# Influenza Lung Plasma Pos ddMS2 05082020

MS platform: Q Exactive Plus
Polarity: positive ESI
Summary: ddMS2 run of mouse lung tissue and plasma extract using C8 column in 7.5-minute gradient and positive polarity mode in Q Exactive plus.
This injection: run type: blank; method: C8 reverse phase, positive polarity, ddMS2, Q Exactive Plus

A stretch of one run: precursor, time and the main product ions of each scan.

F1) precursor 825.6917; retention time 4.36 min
825.6947 (100), 95.0862 (23), 81.0706 (17), 71.0069 (16), 67.0550 (16), 184.0733 (12), 71.0864 (12), 69.0707 (11), 109.1012 (10), 536.1904 (9), 85.1022 (8), 220.9060 (8), 83.0863 (7), 209.2186 (7), 84.9001 (6)

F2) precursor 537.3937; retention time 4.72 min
537.3956 (100), 282.2787 (21), 281.2952 (7), 242.8414 (3), 393.9141 (3), 72.9872 (3)

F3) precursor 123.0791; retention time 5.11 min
82.0532 (100), 123.0794 (40), 95.0497 (10), 81.0453 (5), 80.0501 (5)

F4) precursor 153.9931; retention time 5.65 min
113.0170 (100), 90.0012 (77), 101.0115 (50), 99.0065 (36), 112.0183 (35), 89.0025 (33), 71.9409 (25), 119.9574 (25), 112.9671 (22), 98.0078 (18), 117.9599 (14), 137.9678 (11), 110.0166 (10), 130.9778 (7), 80.9958 (7), 92.0065 (7), 142.9733 (6), 135.9701 (6), 153.9933 (5), 118.9600 (5), 102.0110 (5), 120.9655 (5), 122.0222 (4)

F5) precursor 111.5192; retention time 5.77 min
88.0048 (100), 97.0101 (64), 89.0025 (57), 98.0077 (32), 106.0152 (4)

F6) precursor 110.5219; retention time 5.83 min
88.0048 (100), 97.0101 (65), 87.0046 (37), 106.0155 (5), 77.9994 (5), 78.9994 (5)

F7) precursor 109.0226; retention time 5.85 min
98.0141 (100), 86.0070 (82), 74.9983 (29), 89.0088 (17), 71.9409 (12), 67.0550 (11), 95.0123 (11), 109.0227 (11), 77.0017 (10), 84.0036 (8), 65.9930 (7), 81.0707 (5)

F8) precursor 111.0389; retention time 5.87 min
88.0048 (100), 97.0101 (56), 78.9994 (4)

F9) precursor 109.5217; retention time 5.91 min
87.0046 (100), 96.0098 (15), 77.9993 (11), 86.0070 (5)

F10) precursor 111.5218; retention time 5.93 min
88.0048 (100), 89.0025 (55), 97.0100 (54), 98.0077 (34), 78.9994 (5), 106.0152 (5), 100.0134 (4)

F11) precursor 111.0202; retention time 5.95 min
88.0048 (100), 97.0101 (64), 87.0047 (11), 111.0207 (5), 78.9994 (5), 99.0140 (5), 106.0154 (4)

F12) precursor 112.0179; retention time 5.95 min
89.0025 (100), 98.0078 (61), 88.0048 (7), 112.0180 (6), 79.9972 (5), 107.0131 (4)

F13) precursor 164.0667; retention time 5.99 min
113.9640 (100), 100.0249 (50), 72.9378 (49), 131.9746 (32), 154.9902 (22), 90.9482 (21), 123.0402 (12), 118.0354 (12), 140.9825 (10), 164.0701 (7), 141.0510 (6), 55.9352 (6), 140.0303 (5), 117.9660 (5), 82.0145 (5), 139.9823 (5), 141.0339 (5), 140.9725 (4), 118.0659 (4)

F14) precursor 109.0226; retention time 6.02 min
86.0070 (100), 77.0017 (13), 95.0122 (11), 98.0139 (6), 109.0227 (4)

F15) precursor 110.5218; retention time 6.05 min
87.0046 (100), 88.0047 (17), 77.9993 (12), 96.0098 (12), 97.0100 (9), 72.9377 (5)

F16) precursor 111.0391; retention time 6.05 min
88.0048 (100), 97.0100 (60), 87.0046 (15), 56.9656 (5), 78.9992 (5), 99.0142 (5), 106.0152 (4)

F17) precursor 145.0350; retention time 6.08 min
121.9665 (100), 62.9298 (38), 122.0196 (17), 103.9560 (12)

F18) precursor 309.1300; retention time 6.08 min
309.1307 (100), 257.8766 (17), 113.9639 (11), 59.9310 (11), 285.8709 (11), 84.9601 (9), 141.9585 (7), 280.8907 (6), 159.9696 (6), 201.8872 (4), 219.8962 (4), 184.8837 (4), 199.8709 (3), 59.0499 (3), 163.9670 (3), 149.9387 (3), 193.9088 (3), 182.9850 (3), 59.0105 (3), 297.3638 (2), 59.9878 (2)

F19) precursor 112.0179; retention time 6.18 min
89.0025 (100), 98.0078 (63), 70.9425 (9), 88.0048 (5), 107.0130 (5), 97.0102 (4)

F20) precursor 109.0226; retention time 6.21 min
86.0070 (100), 95.0122 (11), 77.0017 (11), 98.0139 (6), 74.9983 (4)

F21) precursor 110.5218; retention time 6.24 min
87.0046 (100), 88.0047 (15), 77.9994 (12), 96.0098 (11), 97.0100 (10), 72.9378 (5)

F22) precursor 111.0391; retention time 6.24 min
88.0048 (100), 97.0100 (55), 87.0046 (15), 56.9656 (6), 78.9994 (4)

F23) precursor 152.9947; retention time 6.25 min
111.9687 (100), 70.9425 (77), 129.9792 (27), 88.9529 (18), 152.9951 (8), 83.0497 (4)

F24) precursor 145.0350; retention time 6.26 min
121.9664 (100), 122.0195 (42), 62.9298 (34), 103.9560 (13), 97.0081 (5)

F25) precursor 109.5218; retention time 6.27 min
87.0046 (100), 96.0098 (12), 77.9994 (11), 86.0069 (6)

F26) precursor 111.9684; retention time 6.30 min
89.0025 (100), 98.0078 (65), 70.9425 (13), 88.0046 (7), 97.0101 (6), 79.9972 (4)

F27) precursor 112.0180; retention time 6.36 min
89.0025 (100), 98.0078 (68), 70.9425 (17), 88.9530 (5), 97.0101 (5), 107.0130 (5)

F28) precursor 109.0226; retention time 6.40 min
86.0070 (100), 95.0122 (13), 77.0017 (10), 74.9982 (5)

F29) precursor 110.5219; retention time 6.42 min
87.0046 (100), 88.0047 (17), 96.0098 (13), 77.9994 (13), 97.0100 (10), 72.9377 (5)

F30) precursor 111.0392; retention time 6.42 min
88.0048 (100), 97.0100 (60), 87.0046 (15), 56.9656 (5), 78.9993 (5)
